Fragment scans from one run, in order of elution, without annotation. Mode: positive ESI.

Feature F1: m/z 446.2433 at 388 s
M/Z | 139.0160 | 165.0909 | 188.1550 | 268.9580 | 275.0174 | 281.1075 | 290.9023 | 295.1618 | 334.2607 | 352.8712 | 366.1546 | 366.2270 | 367.1264 | 378.1646 | 394.0421 | 397.3084 | 402.0428 | 403.1657 | 421.1662 | 424.1082 | 444.2879 | 446.2426
Height | 2 | 2 | 2 | 2 | 2 | 2 | 2 | 4 | 2 | 2 | 2 | 2 | 2 | 3 | 2 | 2 | 2 | 2 | 3 | 2 | 2 | 100

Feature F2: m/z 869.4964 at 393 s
M/Z | 446.2428 | 447.2452 | 448.2408 | 449.2432
Height | 100 | 24 | 31 | 7

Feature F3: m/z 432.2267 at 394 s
M/Z | 159.0881 | 203.0504 | 205.1004 | 210.0306 | 216.0663 | 226.9505 | 235.1441 | 268.1328 | 290.1186 | 290.2813 | 301.1730 | 313.1889 | 328.9006 | 337.1418 | 377.1048 | 383.8523 | 397.2727 | 406.1725 | 425.3182 | 429.3077 | 430.3036 | 432.2252
Height | 7 | 7 | 5 | 6 | 8 | 5 | 5 | 6 | 6 | 5 | 7 | 5 | 6 | 6 | 5 | 5 | 7 | 6 | 6 | 6 | 6 | 100

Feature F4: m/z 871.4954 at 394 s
M/Z | 446.2418 | 447.2466 | 448.2383 | 449.2417 | 450.2458
Height | 100 | 31 | 32 | 15 | 4

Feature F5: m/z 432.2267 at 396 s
M/Z | 177.0403 | 201.1346 | 226.9525 | 263.8736 | 275.0765 | 280.9304 | 295.1642 | 345.3699 | 387.1658 | 400.2731 | 416.9001 | 429.2757 | 429.3105 | 430.3203 | 432.2252
Height | 4 | 4 | 4 | 5 | 5 | 4 | 5 | 5 | 6 | 4 | 5 | 5 | 7 | 5 | 100

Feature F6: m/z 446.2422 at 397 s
M/Z | 160.1191 | 163.0794 | 166.0616 | 317.1960 | 337.2552 | 361.1787 | 376.4559 | 418.9227 | 430.4275 | 443.3352 | 444.2269 | 446.2420
Height | 1 | 1 | 1 | 1 | 1 | 1 | 1 | 1 | 1 | 1 | 19 | 100

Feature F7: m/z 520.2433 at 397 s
M/Z | 147.0408 | 164.0721 | 166.0078 | 167.1071 | 249.1105 | 276.9319 | 279.1987 | 315.1222 | 316.2242 | 320.0382 | 337.8585 | 373.0191 | 386.2113 | 420.2069 | 432.2207 | 433.2235 | 434.2224 | 439.8438 | 444.2265 | 460.2166 | 477.5484 | 484.2537 | 492.2409 | 492.8089 | 501.2530 | 503.2379 | 510.4836 | 510.5421 | 517.2830 | 517.3680 | 518.1299 | 518.2541 | 520.2421
Height | 1 | 1 | 1 | 1 | 1 | 1 | 1 | 1 | 1 | 1 | 1 | 1 | 1 | 1 | 1 | 1 | 1 | 1 | 2 | 1 | 1 | 1 | 1 | 1 | 1 | 1 | 1 | 1 | 1 | 1 | 1 | 1 | 100

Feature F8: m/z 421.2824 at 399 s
M/Z | 111.1184 | 143.1396 | 150.0938 | 165.0553 | 167.0816 | 168.0555 | 168.0787 | 169.0397 | 169.0710 | 170.0403 | 195.1064 | 212.0625 | 221.1368 | 226.9580 | 240.9173 | 261.0849 | 267.2246 | 267.9279 | 280.1143 | 285.1468 | 309.2462 | 331.9582 | 344.1917 | 347.8682 | 350.8875 | 356.2634 | 390.1954 | 391.9750 | 392.2306 | 392.2903 | 393.2455 | 406.9155 | 418.2390 | 419.1792 | 419.2734 | 421.2816
Height | 1 | 1 | 1 | 1 | 2 | 5 | 1 | 2 | 1 | 1 | 1 | 1 | 1 | 1 | 1 | 1 | 1 | 1 | 1 | 1 | 1 | 1 | 1 | 1 | 1 | 1 | 1 | 2 | 12 | 1 | 3 | 1 | 1 | 3 | 9 | 100

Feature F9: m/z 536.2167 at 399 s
M/Z | 109.0967 | 109.1196 | 123.0457 | 169.0736 | 180.0298 | 256.0347 | 281.1446 | 371.1804 | 372.8811 | 389.1351 | 404.8424 | 414.2352 | 441.1851 | 483.7144 | 536.2140
Height | 8 | 7 | 10 | 7 | 8 | 7 | 7 | 7 | 6 | 6 | 7 | 8 | 7 | 7 | 100

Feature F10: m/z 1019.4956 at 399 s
M/Z | 520.2448 | 521.2469 | 522.2422 | 523.2439
Height | 100 | 30 | 32 | 8

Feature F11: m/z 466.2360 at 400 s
M/Z | 119.0566 | 124.1209 | 133.0963 | 146.0567 | 147.0461 | 147.1142 | 150.0839 | 155.0218 | 164.0708 | 165.0526 | 166.0565 | 172.0472 | 174.0478 | 182.0325 | 183.0181 | 184.0345 | 200.0467 | 202.0504 | 207.1803 | 236.2027 | 249.7266 | 255.1944 | 260.0651 | 261.0661 | 262.0619 | 288.9401 | 341.1187 | 370.2363 | 378.2148 | 406.2135 | 407.7225 | 408.2068 | 463.3017 | 464.2153 | 464.3008 | 466.2337
Height | 6 | 6 | 6 | 7 | 11 | 9 | 6 | 11 | 23 | 12 | 6 | 11 | 8 | 6 | 10 | 6 | 9 | 7 | 6 | 6 | 6 | 7 | 26 | 9 | 9 | 8 | 6 | 9 | 10 | 12 | 6 | 10 | 22 | 10 | 9 | 100

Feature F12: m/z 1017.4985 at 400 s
M/Z | 520.2447 | 521.2465 | 522.2417 | 523.2443
Height | 100 | 27 | 30 | 7

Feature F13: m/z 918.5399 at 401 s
M/Z | 421.2807 | 422.2850 | 423.2800 | 424.2591 | 520.2435 | 521.2436 | 522.2394 | 523.2476
Height | 29 | 8 | 4 | 3 | 100 | 24 | 38 | 8

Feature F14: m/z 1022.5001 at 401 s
M/Z | 520.2440 | 521.2468 | 522.2418 | 523.2435 | 524.2456
Height | 100 | 50 | 90 | 26 | 4

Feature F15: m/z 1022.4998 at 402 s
M/Z | 520.2425 | 521.2461 | 522.2410 | 523.2426 | 524.2440
Height | 100 | 55 | 75 | 26 | 5

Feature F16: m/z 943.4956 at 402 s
M/Z | 446.2422 | 447.2461 | 448.2397 | 449.2439 | 520.2429 | 521.2456 | 522.2404
Height | 100 | 23 | 34 | 6 | 36 | 13 | 13

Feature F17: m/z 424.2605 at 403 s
M/Z | 103.0562 | 105.0682 | 143.1458 | 156.9364 | 160.0787 | 168.0568 | 169.0392 | 169.0666 | 169.8739 | 171.0376 | 172.0548 | 186.0626 | 188.0608 | 188.0866 | 189.1609 | 207.1720 | 236.2005 | 250.2172 | 261.1777 | 288.9364 | 292.2207 | 325.2396 | 331.2254 | 342.9773 | 367.1605 | 386.8527 | 392.1438 | 392.2332 | 393.2321 | 394.2304 | 395.2355 | 395.3072 | 397.1772 | 421.2830 | 422.2811 | 424.2595
Height | 6 | 6 | 5 | 6 | 5 | 22 | 44 | 7 | 4 | 14 | 5 | 4 | 5 | 6 | 5 | 6 | 6 | 4 | 6 | 7 | 6 | 5 | 5 | 5 | 6 | 6 | 5 | 100 | 17 | 31 | 8 | 5 | 6 | 33 | 15 | 19

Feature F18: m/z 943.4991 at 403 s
M/Z | 446.2416 | 447.2436 | 448.2402 | 449.2457 | 520.2427 | 521.2443 | 522.2379 | 523.2452
Height | 100 | 27 | 35 | 5 | 53 | 13 | 17 | 3

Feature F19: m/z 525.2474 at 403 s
M/Z | 522.2411 | 523.2439 | 525.2462
Height | 100 | 64 | 3

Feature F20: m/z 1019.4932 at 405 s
M/Z | 520.2415 | 521.2454 | 522.2395 | 523.2444
Height | 100 | 34 | 24 | 9

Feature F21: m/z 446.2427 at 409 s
M/Z | 178.8621 | 197.1384 | 211.0667 | 244.9845 | 270.3213 | 287.7744 | 322.6539 | 328.2084 | 333.1669 | 341.0860 | 347.1263 | 386.0319 | 395.0350 | 407.1244 | 425.1875 | 444.2257 | 446.2405
Height | 2 | 3 | 2 | 3 | 3 | 3 | 3 | 3 | 3 | 2 | 3 | 3 | 3 | 3 | 4 | 30 | 100

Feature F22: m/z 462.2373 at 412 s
M/Z | 104.0606 | 162.9369 | 164.0694 | 189.1143 | 209.9717 | 211.1009 | 217.0267 | 219.0948 | 221.1216 | 226.1936 | 271.1623 | 277.1535 | 281.0839 | 282.8687 | 308.8642 | 312.0977 | 322.3886 | 332.2114 | 337.3498 | 355.3015 | 367.1185 | 381.8386 | 392.8850 | 397.8438 | 401.1855 | 410.8911 | 416.8107 | 433.1899 | 434.7779 | 437.8086 | 439.2021 | 441.3640 | 451.2070 | 459.2287 | 459.2671 | 462.2375
Height | 2 | 2 | 3 | 2 | 2 | 2 | 2 | 2 | 3 | 2 | 2 | 3 | 2 | 2 | 2 | 2 | 2 | 2 | 2 | 2 | 2 | 2 | 2 | 3 | 3 | 2 | 2 | 2 | 2 | 2 | 2 | 2 | 2 | 2 | 2 | 100

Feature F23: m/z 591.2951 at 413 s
M/Z | 135.0574 | 155.0818 | 223.1268 | 258.2812 | 287.0955 | 303.8373 | 311.2579 | 317.1674 | 320.9251 | 349.3019 | 351.1755 | 355.1891 | 355.2777 | 362.8332 | 375.1283 | 419.1709 | 448.2651 | 462.7715 | 469.8372 | 479.1978 | 483.3021 | 492.1768 | 494.5577 | 503.7957 | 506.8292 | 514.7551 | 521.2418 | 523.2478 | 561.6384 | 571.0594 | 578.2449 | 578.7858 | 588.3635 | 588.9575 | 589.2642 | 591.2933
Height | 10 | 6 | 5 | 8 | 5 | 6 | 6 | 9 | 6 | 7 | 7 | 5 | 5 | 5 | 5 | 6 | 7 | 6 | 6 | 6 | 6 | 5 | 5 | 6 | 6 | 6 | 5 | 6 | 6 | 6 | 6 | 7 | 7 | 6 | 9 | 100

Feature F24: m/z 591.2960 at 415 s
M/Z | 122.1068 | 135.0509 | 204.1238 | 211.0576 | 221.1365 | 227.1436 | 244.1592 | 251.1028 | 263.1307 | 293.1777 | 295.1747 | 299.1616 | 318.1183 | 320.0808 | 353.3050 | 375.1824 | 377.1396 | 389.0953 | 390.7185 | 399.2507 | 439.8770 | 454.1717 | 464.8034 | 465.7780 | 479.8780 | 498.8316 | 513.8301 | 516.2783 | 520.2421 | 521.2379 | 557.8198 | 582.2053 | 588.2576 | 588.3542 | 589.2670 | 591.2944
Height | 2 | 2 | 2 | 2 | 3 | 3 | 3 | 2 | 3 | 3 | 2 | 2 | 4 | 2 | 2 | 2 | 3 | 2 | 2 | 2 | 2 | 2 | 2 | 3 | 2 | 2 | 2 | 2 | 3 | 2 | 2 | 2 | 2 | 3 | 3 | 100

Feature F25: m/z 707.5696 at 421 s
M/Z | 348.2852 | 349.2888 | 382.2704 | 383.2726 | 384.2706
Height | 36 | 9 | 100 | 21 | 4

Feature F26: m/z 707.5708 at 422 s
M/Z | 348.2877 | 349.2924 | 382.2715 | 383.2745 | 384.2790
Height | 25 | 18 | 100 | 29 | 5

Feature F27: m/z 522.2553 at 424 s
M/Z | 520.2432 | 522.2563
Height | 82 | 100

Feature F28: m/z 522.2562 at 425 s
M/Z | 520.2438 | 522.2575
Height | 74 | 100

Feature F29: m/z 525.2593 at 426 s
M/Z | 105.0665 | 279.1862 | 301.0763 | 327.1569 | 327.2001 | 355.6970 | 360.8941 | 436.8697 | 448.1371 | 458.8482 | 477.8543 | 480.8262 | 490.2336 | 491.3092 | 501.3481 | 521.2430 | 522.2474 | 522.3285 | 522.5835 | 523.2551 | 523.5988 | 525.2578
Height | 3 | 3 | 3 | 3 | 3 | 3 | 3 | 3 | 4 | 3 | 4 | 4 | 4 | 3 | 3 | 4 | 100 | 5 | 5 | 71 | 7 | 7

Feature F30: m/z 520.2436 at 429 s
M/Z | 149.8208 | 172.1151 | 207.1724 | 227.9456 | 247.0730 | 279.1857 | 291.1674 | 297.1137 | 347.1855 | 356.7143 | 370.2032 | 403.1022 | 404.2899 | 421.1013 | 422.1517 | 428.8190 | 432.2260 | 432.2592 | 438.8346 | 440.9719 | 448.9489 | 458.4324 | 459.2126 | 466.3501 | 478.2276 | 483.7739 | 488.2029 | 489.8182 | 498.4944 | 509.6974 | 513.2219 | 517.3663 | 518.3464 | 518.3981 | 518.4385 | 520.2438
Height | 1 | 1 | 1 | 1 | 1 | 1 | 1 | 1 | 1 | 1 | 1 | 1 | 1 | 1 | 1 | 1 | 1 | 1 | 1 | 1 | 1 | 1 | 1 | 1 | 1 | 1 | 1 | 1 | 1 | 1 | 1 | 1 | 1 | 1 | 1 | 100

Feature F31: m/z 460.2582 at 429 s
M/Z | 146.0324 | 200.9827 | 207.0206 | 292.9055 | 298.7628 | 349.1741 | 385.2227 | 456.5024 | 458.3433 | 460.2553
Height | 5 | 3 | 4 | 4 | 4 | 9 | 4 | 4 | 4 | 100

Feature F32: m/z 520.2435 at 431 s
M/Z | 107.9730 | 141.0891 | 161.0577 | 244.8787 | 267.1565 | 285.0731 | 295.1959 | 300.1442 | 323.2591 | 333.1635 | 350.1925 | 357.9073 | 365.2042 | 365.8849 | 366.8145 | 377.6546 | 379.1879 | 386.0594 | 416.8403 | 417.1573 | 417.2305 | 418.8868 | 428.8276 | 432.2430 | 441.1395 | 488.4848 | 494.3707 | 494.5211 | 496.4661 | 498.3666 | 499.1750 | 508.7457 | 517.3721 | 517.4604 | 518.2067 | 520.2437
Height | 1 | 1 | 1 | 1 | 1 | 1 | 1 | 1 | 1 | 1 | 1 | 1 | 1 | 1 | 1 | 1 | 1 | 1 | 1 | 1 | 1 | 1 | 1 | 1 | 1 | 1 | 1 | 1 | 1 | 1 | 1 | 1 | 1 | 1 | 1 | 100

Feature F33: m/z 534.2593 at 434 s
M/Z | 73.0008 | 109.0988 | 121.0711 | 163.0388 | 163.0693 | 181.0005 | 193.0130 | 234.9887 | 251.0748 | 262.9226 | 280.2009 | 296.0272 | 316.2258 | 329.1139 | 378.8233 | 397.6739 | 425.2489 | 432.2053 | 432.2358 | 442.1764 | 445.8083 | 465.1774 | 500.1837 | 501.2087 | 502.1962 | 505.1109 | 531.3934 | 532.3848 | 534.2590
Height | 8 | 5 | 6 | 5 | 6 | 5 | 7 | 6 | 6 | 5 | 6 | 5 | 5 | 6 | 5 | 7 | 6 | 5 | 8 | 5 | 5 | 5 | 7 | 4 | 4 | 7 | 14 | 5 | 100

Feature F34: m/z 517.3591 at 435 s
M/Z | 158.9603 | 180.0138 | 184.9690 | 213.1246 | 226.9670 | 243.9419 | 252.8788 | 278.0362 | 304.9282 | 322.8469 | 359.0789 | 382.2633 | 386.8416 | 432.2302 | 438.8387 | 514.2910 | 515.2619 | 515.3116 | 517.3580
Height | 29 | 47 | 28 | 36 | 41 | 31 | 35 | 28 | 29 | 35 | 38 | 31 | 37 | 37 | 30 | 37 | 33 | 29 | 100

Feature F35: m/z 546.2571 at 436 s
M/Z | 159.0758 | 162.9855 | 169.0995 | 186.0534 | 186.0860 | 248.9631 | 281.0746 | 289.1736 | 295.1547 | 306.1773 | 322.1536 | 329.1285 | 370.2646 | 374.1544 | 379.8041 | 412.9077 | 421.2812 | 450.2722 | 458.2578 | 459.2468 | 469.5751 | 485.4934 | 486.2216 | 518.2347 | 543.4082 | 546.2558
Height | 8 | 9 | 8 | 8 | 8 | 8 | 11 | 11 | 8 | 10 | 8 | 10 | 10 | 8 | 8 | 8 | 8 | 7 | 9 | 8 | 11 | 8 | 9 | 9 | 8 | 100

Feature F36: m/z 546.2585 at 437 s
M/Z | 96.0471 | 146.0997 | 163.0668 | 173.8245 | 191.0878 | 221.9455 | 226.9554 | 233.0857 | 237.2213 | 246.1665 | 270.3179 | 271.0776 | 289.1763 | 290.1949 | 290.2410 | 295.1546 | 299.1998 | 308.1621 | 313.1963 | 319.1917 | 324.1356 | 419.1716 | 446.0059 | 446.8553 | 450.2509 | 463.8262 | 473.7289 | 482.4632 | 484.8356 | 512.2889 | 519.1456 | 527.3269 | 544.1553 | 544.2853 | 544.3492 | 546.2581
Height | 3 | 2 | 2 | 2 | 2 | 2 | 2 | 3 | 2 | 2 | 2 | 2 | 2 | 3 | 3 | 2 | 2 | 2 | 3 | 2 | 2 | 2 | 3 | 2 | 3 | 2 | 2 | 3 | 2 | 2 | 3 | 2 | 2 | 3 | 2 | 100

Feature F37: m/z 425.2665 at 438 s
M/Z | 140.0529 | 149.0956 | 160.9211 | 165.0271 | 169.0399 | 186.0669 | 217.9341 | 220.9317 | 229.1882 | 238.9380 | 247.1730 | 284.1225 | 288.9181 | 292.8918 | 308.9015 | 311.2563 | 311.3075 | 312.2564 | 313.2545 | 327.2029 | 343.8446 | 355.2834 | 363.2281 | 364.1695 | 364.9067 | 372.8117 | 378.8542 | 383.8409 | 385.1756 | 386.9863 | 391.2265 | 392.2380 | 394.0503 | 415.7109 | 423.3546 | 425.2643
Height | 6 | 4 | 5 | 4 | 6 | 5 | 4 | 8 | 5 | 5 | 4 | 4 | 12 | 4 | 4 | 25 | 5 | 5 | 4 | 4 | 4 | 6 | 6 | 6 | 4 | 4 | 4 | 5 | 5 | 6 | 5 | 8 | 4 | 4 | 4 | 100

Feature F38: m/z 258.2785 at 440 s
M/Z | 93.0681 | 109.0996 | 119.0906 | 123.1135 | 133.1010 | 147.1143 | 151.1146 | 165.1293 | 165.1600 | 169.1226 | 175.1967 | 178.9858 | 187.0862 | 188.9776 | 189.1639 | 189.9803 | 190.1669 | 193.1594 | 194.0567 | 200.9514 | 203.0901 | 207.1708 | 212.9181 | 218.9358 | 219.0936 | 225.1861 | 227.9212 | 228.0565 | 229.1368 | 234.9458 | 236.1585 | 236.9452 | 247.7176 | 256.2639 | 256.2979 | 258.2780
Height | 7 | 6 | 6 | 7 | 6 | 6 | 6 | 6 | 7 | 6 | 5 | 13 | 7 | 5 | 15 | 5 | 5 | 5 | 6 | 5 | 6 | 8 | 7 | 8 | 10 | 6 | 7 | 5 | 6 | 6 | 8 | 6 | 6 | 9 | 13 | 100

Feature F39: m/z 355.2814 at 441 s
M/Z | 99.0429 | 135.0577 | 220.9329 | 238.8827 | 268.8669 | 279.1890 | 288.9336 | 308.9033 | 313.2950 | 315.2250 | 326.6920 | 328.1290 | 331.2979 | 334.7381 | 334.7964 | 338.3712 | 340.1859 | 353.2737 | 355.2817
Height | 6 | 8 | 7 | 7 | 6 | 12 | 7 | 7 | 5 | 6 | 10 | 6 | 4 | 7 | 10 | 5 | 7 | 4 | 100

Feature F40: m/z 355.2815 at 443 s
M/Z | 135.1177 | 160.1116 | 171.0721 | 220.9287 | 254.9274 | 267.1690 | 279.1921 | 285.9268 | 288.9283 | 305.2443 | 305.8671 | 328.8754 | 331.3135 | 353.1925 | 353.2714 | 355.2818
Height | 7 | 5 | 6 | 6 | 7 | 7 | 7 | 7 | 11 | 6 | 6 | 5 | 5 | 6 | 6 | 100

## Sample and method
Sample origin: Cyanobacteria
MS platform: maXis
Preparation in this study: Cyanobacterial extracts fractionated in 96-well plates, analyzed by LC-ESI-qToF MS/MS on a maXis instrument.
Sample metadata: method: LC-ESI-qToF MS/MS, maXis
Study: Cyanobacteria
Accession: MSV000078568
